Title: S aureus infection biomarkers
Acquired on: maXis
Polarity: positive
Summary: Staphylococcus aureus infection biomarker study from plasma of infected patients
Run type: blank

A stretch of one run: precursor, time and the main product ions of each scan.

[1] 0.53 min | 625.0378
mass	relative abundance (%)
622.0292	100
623.0319	34
540.0049	18
477.9886	7
558.0151	7
475.9914	5
541.0074	4
413.9755	4

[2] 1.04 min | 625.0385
mass	relative abundance (%)
622.0309	100
623.0346	34
540.0081	18
558.0198	7
477.9902	6
475.9969	5
541.0085	4

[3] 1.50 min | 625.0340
mass	relative abundance (%)
622.0280	100
623.0318	36
540.0037	14
477.9869	7
558.0172	7
455.9849	4

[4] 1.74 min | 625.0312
mass	relative abundance (%)
622.0276	100
623.0323	32
540.0039	14
477.9872	6
558.0142	6
475.9918	4
455.9862	4

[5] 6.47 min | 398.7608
mass	relative abundance (%)
337.2033	100
319.1940	41
163.0130	36
338.2073	28
339.2178	24
331.2112	23
184.0715	22
124.9985	12
355.2211	12
216.9791	9
295.2028	9
321.2073	9
262.2491	8
240.0252	8
133.0190	7
320.1951	7
357.2278	6
136.9949	6
356.2258	6
309.9796	5
162.9543	5
313.1883	5

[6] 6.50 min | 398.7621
mass	relative abundance (%)
337.2052	100
319.1951	22
339.2219	22
338.2090	18
331.2113	17
163.0147	17
184.0720	13
181.0263	12
313.2004	10
321.2060	9
337.1410	6
357.2313	6
317.1819	5
379.3114	5
133.9744	5
296.2921	4
162.9442	4

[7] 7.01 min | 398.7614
mass	relative abundance (%)
337.2064	100
339.2191	54
184.0734	53
319.1935	44
163.0162	30
338.2071	22
331.2123	20
313.2020	17
86.0947	16
357.2287	15
321.2080	15
125.0001	15
340.2194	14
320.1970	14
216.9782	10
117.9589	9
332.2201	9
162.9440	7
252.9427	7
264.2700	7
271.9348	5
164.0159	5

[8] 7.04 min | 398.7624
mass	relative abundance (%)
337.2048	100
339.2205	52
319.1937	37
163.0124	28
313.2057	25
184.0697	23
338.2065	21
331.2164	21
124.9986	19
181.0233	15
162.9440	10
340.2312	9
357.2303	8
321.2217	8
355.2149	8
133.1014	7
321.1933	7
332.2111	6
240.1016	6
319.1310	5
349.0484	5
309.2800	5

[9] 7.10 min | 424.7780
mass	relative abundance (%)
343.1931	100
184.0721	37
124.9998	36
163.0134	27
344.1990	20
345.2049	14
371.2281	12
367.1897	11
331.2141	10
181.0263	9
341.1760	9
361.2189	9
262.2567	9
216.9780	8
98.9817	8
341.2386	7
359.2393	6
205.0430	6
186.0034	6
216.9477	6
180.9554	6
162.9477	6

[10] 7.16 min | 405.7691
mass	relative abundance (%)
184.0708	100
124.9965	24
163.0118	22
337.2095	18
262.2524	12
355.2080	9
225.0441	9
264.2630	9
338.2104	8
331.2163	7
185.0796	6
343.1938	6
284.2715	6
335.1647	6
227.0490	6
135.9577	6
151.0121	6
319.1942	5
325.1459	5
218.9816	5
331.1047	5

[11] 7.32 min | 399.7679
mass	relative abundance (%)
339.2164	100
337.2034	64
163.0147	40
124.9981	38
321.2122	35
184.0717	34
313.2014	30
319.1942	28
331.2105	28
357.2268	24
355.2118	20
86.0957	16
320.1931	14
340.2221	14
338.2061	13
322.2064	11
216.9761	11
295.1927	11
198.9715	11
184.0487	10
341.2285	10
181.0246	9

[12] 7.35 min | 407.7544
mass	relative abundance (%)
184.0711	100
174.9911	21
313.2092	18
262.2535	17
124.9983	17
163.0173	13
183.0278	11
177.0199	10
337.2096	10
335.1638	9
91.0554	9
166.9944	8
167.0382	8
319.1902	8
186.0732	8
191.0131	8
200.9991	7
203.0199	7
225.0830	7
354.2006	7
86.0959	7
264.2745	7

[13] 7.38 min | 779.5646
mass	relative abundance (%)
184.0716	100
146.9801	33
599.4997	11
597.4845	9
723.4891	9
721.4805	6
575.4947	6
577.5192	5
185.0752	5
478.3321	4

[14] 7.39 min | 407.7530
mass	relative abundance (%)
184.0724	100
163.0137	33
262.2523	22
337.2000	18
313.2027	14
86.0948	13
124.9992	12
189.0032	11
355.1936	11
331.2141	10
130.9978	10
264.2616	10
263.2560	9
181.0510	9
354.1945	8
198.9954	8
171.0001	7
185.0111	7
203.0231	7
95.0871	7
284.2665	7
157.0125	7

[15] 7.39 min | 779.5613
mass	relative abundance (%)
184.0715	100
146.9803	26
599.4998	9
597.4832	7
723.4966	6
721.4732	6
577.5162	6
185.0775	4

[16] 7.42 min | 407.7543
mass	relative abundance (%)
184.0720	100
163.0145	36
124.9977	23
189.0013	17
331.2170	15
337.1963	14
185.0116	12
335.1651	12
183.0320	8
262.2544	8
169.0302	8
184.9802	8
319.1964	8
313.1976	8
355.1998	8
199.0012	7
354.1927	7
202.9995	7
174.9842	6
336.1714	6
227.0363	6
338.2016	6

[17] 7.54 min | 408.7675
mass	relative abundance (%)
184.0724	100
124.9988	28
163.0142	27
174.9865	15
354.1916	13
189.0055	13
130.9978	12
140.9827	11
262.2581	11
181.0251	11
185.0058	11
190.9996	11
199.0266	11
157.0125	10
233.0874	9
336.1848	9
95.0837	9
203.0247	9
337.2003	9
335.1689	9
195.0680	8
102.0882	8

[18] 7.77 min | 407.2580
mass	relative abundance (%)
184.0718	100
124.9991	26
86.0943	22
163.0145	17
335.1624	17
262.2500	17
191.0003	16
354.1866	15
174.9863	13
189.0016	12
264.2711	11
199.0242	10
204.0231	9
185.0753	9
142.9976	9
157.0057	9
334.1702	8
337.1970	8
167.0347	8
171.0321	8
181.0277	8
131.0004	8

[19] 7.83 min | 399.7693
mass	relative abundance (%)
339.2192	100
184.0725	48
357.2262	24
321.2151	21
163.0141	20
340.2273	20
331.2145	18
216.9768	18
124.9983	15
313.2030	14
181.0238	14
86.0943	14
162.9480	11
337.2067	9
115.9665	8
262.2482	7
341.2198	6
261.1412	6
295.1966	6
362.2257	5
314.2018	5
358.2303	5

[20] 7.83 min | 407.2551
mass	relative abundance (%)
184.0726	100
163.0126	41
124.9944	21
185.0100	20
336.1858	16
189.0043	16
174.9873	15
337.1914	14
86.0916	14
142.9993	13
262.2511	13
200.9987	12
346.1855	12
181.0264	11
333.1560	11
335.1574	10
195.0620	10
355.1915	10
264.2629	10
140.9839	9
354.1956	9
98.9852	8

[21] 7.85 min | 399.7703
mass	relative abundance (%)
339.2191	100
163.0121	47
124.9977	26
184.0723	22
321.2089	19
340.2205	19
331.2202	17
357.2294	17
313.1977	9
216.9747	7
115.9610	7
295.1919	6
339.1384	6
181.0251	5
262.2507	5
343.2179	5
146.0200	5
337.2119	5
332.2190	5
319.1914	5
153.9903	5
159.0091	5

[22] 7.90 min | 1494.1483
mass	relative abundance (%)
184.0723	100
760.5833	16
734.5687	14
185.0742	8
735.5695	6
761.5891	6

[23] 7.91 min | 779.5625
mass	relative abundance (%)
184.0723	100
146.9802	40
599.5002	25
723.4927	18
577.5179	15
600.5031	5
724.4906	4

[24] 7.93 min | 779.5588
mass	relative abundance (%)
184.0717	100
146.9802	34
599.5009	19
723.4918	18
577.5167	13

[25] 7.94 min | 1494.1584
mass	relative abundance (%)
184.0718	100
760.5829	15
734.5684	14
761.5912	8
735.5695	7
1494.1624	5
185.0764	5

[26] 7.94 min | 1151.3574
mass	relative abundance (%)
184.0714	100
782.5643	22
760.5848	10
783.5734	10
723.4846	10
761.5902	7
185.0783	7
146.9776	6
198.0862	5
599.4933	5

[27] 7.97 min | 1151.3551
mass	relative abundance (%)
184.0714	100
782.5646	32
760.5867	21
783.5674	9
761.5795	8
723.4979	8
146.9820	7
185.0700	7
784.5744	5
724.4821	5
756.5364	4

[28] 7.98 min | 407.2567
mass	relative abundance (%)
184.0711	100
124.9983	32
174.9881	29
163.0155	28
354.1934	26
262.2529	19
185.0081	18
189.0056	17
142.9985	14
157.0145	12
170.9979	11
181.0224	11
195.0661	10
104.1052	9
355.1983	9
131.0025	9
263.2517	9
331.2199	9
203.0139	9
240.0956	9
191.0018	8
336.1871	8

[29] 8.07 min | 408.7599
mass	relative abundance (%)
184.0723	100
163.0131	63
189.0052	25
336.1853	21
185.0096	20
203.0187	20
354.1987	18
181.0509	18
124.9991	17
174.9853	15
142.9989	14
170.9972	13
262.2500	12
130.9964	12
132.9951	11
186.9921	11
343.1963	10
355.1892	10
190.9983	10
86.0933	10
149.0096	10
109.0991	9

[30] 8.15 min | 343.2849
mass	relative abundance (%)
184.0720	100
264.2666	34
124.9973	16
265.2728	14
185.0785	7
190.9944	7
88.0736	5
98.9878	5
151.0061	4

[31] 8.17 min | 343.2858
mass	relative abundance (%)
184.0711	100
264.2693	44
124.9945	21
265.2708	10
185.0728	8
86.0981	7
98.9838	7
256.2633	6
104.1103	5
163.0300	5

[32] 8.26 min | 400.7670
mass	relative abundance (%)
184.0721	100
339.2195	34
124.9988	13
340.2180	13
331.2118	11
264.2629	9
185.0739	9
163.0133	8
357.2381	8
255.9954	7
258.0031	7
313.2086	7
86.0941	6
236.0362	6
321.2030	5
170.0009	5
208.0314	5
221.0224	5
272.9883	4
157.0140	4

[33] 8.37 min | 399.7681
mass	relative abundance (%)
184.0729	100
339.2237	33
185.0730	15
163.0146	12
157.0162	11
331.2165	8
198.0058	8
321.2138	7
124.9951	6
340.2223	6
313.2022	6
274.0185	6
357.2246	5
256.0001	5
236.0572	5
181.0302	5
86.0963	5
190.0087	5
231.9281	5
332.2132	5
269.0852	5
264.2640	5

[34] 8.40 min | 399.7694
mass	relative abundance (%)
184.0709	100
339.2199	31
321.2069	12
163.0116	11
124.9950	11
331.2228	11
264.2612	10
357.2292	9
340.2232	8
255.0052	7
208.0234	6
313.2023	6
202.0325	6
248.2371	5
258.0031	5
358.2400	5
179.0347	5
185.0117	5
273.9989	5
164.0134	5
167.0426	4
169.0199	4

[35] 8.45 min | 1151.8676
mass	relative abundance (%)
184.0717	100
782.5663	23
760.5872	15
723.4891	10
761.5880	10
783.5656	7
146.9809	7
185.0740	6
724.5063	5
599.4984	5

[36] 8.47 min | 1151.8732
mass	relative abundance (%)
184.0717	100
782.5685	26
760.5784	17
783.5684	12
761.5864	9
185.0739	9
723.4893	8
146.9811	6
599.5064	6

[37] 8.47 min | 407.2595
mass	relative abundance (%)
184.0727	100
189.0048	34
163.0150	31
124.9985	20
185.0111	17
203.0231	16
174.9899	16
262.2509	15
187.0024	14
130.9977	14
354.1861	13
167.0318	12
181.0249	12
157.0148	12
170.9944	12
336.1824	12
181.0533	11
155.0005	10
256.0202	10
338.1831	9
142.9987	9
190.9988	9

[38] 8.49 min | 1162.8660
mass	relative abundance (%)
184.0721	100
782.5673	20
783.5577	13
146.9810	11
760.5783	11
723.4937	9
185.0761	6
761.5834	5
804.5530	4

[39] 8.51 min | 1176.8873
mass	relative abundance (%)
184.0718	100
782.5648	16
760.5910	11
146.9819	7
783.5662	7
185.0754	7
832.5804	7
723.4869	7
504.3468	6
761.5856	5
599.4991	4

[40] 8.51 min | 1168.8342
mass	relative abundance (%)
184.0715	100
504.3436	48
478.3257	21
760.5809	16
577.5188	14
782.5662	11
761.5947	8
185.0770	8
198.0884	8
505.3443	8
479.3369	6
784.5943	5
86.0959	5
104.1044	5
578.5332	4
723.4979	4
146.9790	4

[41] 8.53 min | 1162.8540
mass	relative abundance (%)
184.0715	100
782.5655	29
783.5702	15
760.5839	13
146.9813	9
723.4895	8
761.5888	6
185.0756	6
599.4980	5
724.4976	5

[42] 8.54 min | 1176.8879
mass	relative abundance (%)
184.0719	100
782.5659	16
760.5826	13
783.5654	9
832.5872	8
723.4930	7
185.0749	7
577.5237	6
504.3477	6
761.5905	6
146.9774	6
599.5014	5
478.3354	4
810.5983	4

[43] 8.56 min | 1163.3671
mass	relative abundance (%)
184.0710	100
782.5654	30
783.5679	13
760.5822	12
723.4922	9
761.5914	9
185.0740	7
804.5562	6
504.3457	5
724.4985	5
599.5018	5
146.9778	5
186.0764	4
784.5746	4

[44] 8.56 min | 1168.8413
mass	relative abundance (%)
184.0720	100
504.3422	25
478.3293	20
577.5201	16
760.5895	11
782.5761	9
198.0869	9
185.0762	8
479.3321	7
505.3463	7
578.5276	6
363.9886	6
761.5929	6
86.0941	5
124.9990	5
783.5869	5
480.3474	4
1168.8323	4

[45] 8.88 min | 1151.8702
mass	relative abundance (%)
184.0719	100
782.5678	32
760.5831	20
783.5696	15
723.4916	12
761.5864	10
146.9803	7
185.0752	6
599.5034	5
724.4980	4
600.5043	4

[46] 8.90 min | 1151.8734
mass	relative abundance (%)
184.0719	100
782.5675	29
760.5848	23
783.5716	13
723.4917	11
146.9806	9
761.5861	8
599.4985	5
185.0753	5
724.4941	4

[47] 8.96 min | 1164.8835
mass	relative abundance (%)
184.0720	100
782.5690	24
760.5883	14
783.5705	12
146.9792	10
504.3431	10
723.4879	8
599.5048	7
761.5905	6
577.5183	6
185.0753	6
784.5881	5
724.4927	4

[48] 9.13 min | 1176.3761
mass	relative abundance (%)
184.0720	100
782.5663	16
760.5813	13
783.5641	9
723.5007	8
146.9823	8
599.4995	5
185.0753	4
833.6110	4
810.6129	4

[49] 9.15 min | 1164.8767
mass	relative abundance (%)
184.0718	100
782.5677	31
783.5682	16
146.9795	14
760.5859	13
723.4902	10
761.5990	8
185.0768	7
784.5751	6
808.5809	6
599.5032	6
724.4987	5
577.5145	5

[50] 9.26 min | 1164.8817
mass	relative abundance (%)
184.0720	100
782.5652	31
783.5702	16
760.5880	14
146.9812	13
723.4919	9
761.5964	8
599.4985	7
577.5249	5
185.0759	5
786.6025	4
724.4926	4
600.5002	4
784.5710	4

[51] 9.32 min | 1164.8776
mass	relative abundance (%)
184.0719	100
782.5660	36
146.9806	16
783.5675	13
760.5899	12
723.4986	11
185.0771	8
808.5864	6
599.4960	6
761.5872	6
724.5034	6
784.5745	5
577.5289	5
786.5889	4

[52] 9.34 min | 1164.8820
mass	relative abundance (%)
184.0701	100
782.5641	31
783.5664	14
760.5787	13
723.4884	11
146.9782	8
808.5793	8
185.0714	8
599.4969	7
761.5872	6
784.5721	4

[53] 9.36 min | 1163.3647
mass	relative abundance (%)
184.0717	100
782.5660	33
760.5873	14
783.5692	13
146.9806	10
761.5914	10
723.4929	9
599.4993	7
808.5753	6
185.0717	6
784.5661	4

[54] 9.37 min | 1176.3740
mass	relative abundance (%)
184.0719	100
782.5601	21
783.5701	11
760.5860	10
723.4928	9
185.0756	9
146.9794	8
761.5848	6
810.6071	6
599.4980	5
808.5926	5
784.5748	4

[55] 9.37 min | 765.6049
mass	relative abundance (%)
184.0719	100
185.0750	25
186.0766	11

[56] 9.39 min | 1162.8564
mass	relative abundance (%)
184.0717	100
782.5624	38
783.5657	17
760.5825	14
723.4912	13
146.9802	8
724.5004	6
786.6052	6
599.5063	5
808.5800	5
761.5864	5
784.5748	5
185.0762	4
600.5105	4

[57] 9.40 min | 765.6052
mass	relative abundance (%)
184.0719	100
185.0749	23
186.0766	11

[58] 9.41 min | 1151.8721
mass	relative abundance (%)
184.0720	100
782.5648	32
760.5845	23
783.5747	16
146.9801	10
723.4936	10
599.5000	9
761.5875	8
185.0761	6
724.4974	5
784.5712	5

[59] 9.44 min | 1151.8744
mass	relative abundance (%)
184.0717	100
782.5655	31
760.5847	23
783.5681	13
723.4936	12
146.9804	10
761.5878	9
599.4968	7
185.0750	5
724.4987	5
784.5687	4

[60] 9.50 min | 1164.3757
mass	relative abundance (%)
184.0717	100
782.5637	39
783.5699	22
760.5834	17
146.9818	15
723.4876	10
724.5013	10
761.5959	7
599.5004	7
786.6000	7
808.5781	6
185.0745	6
787.6030	4
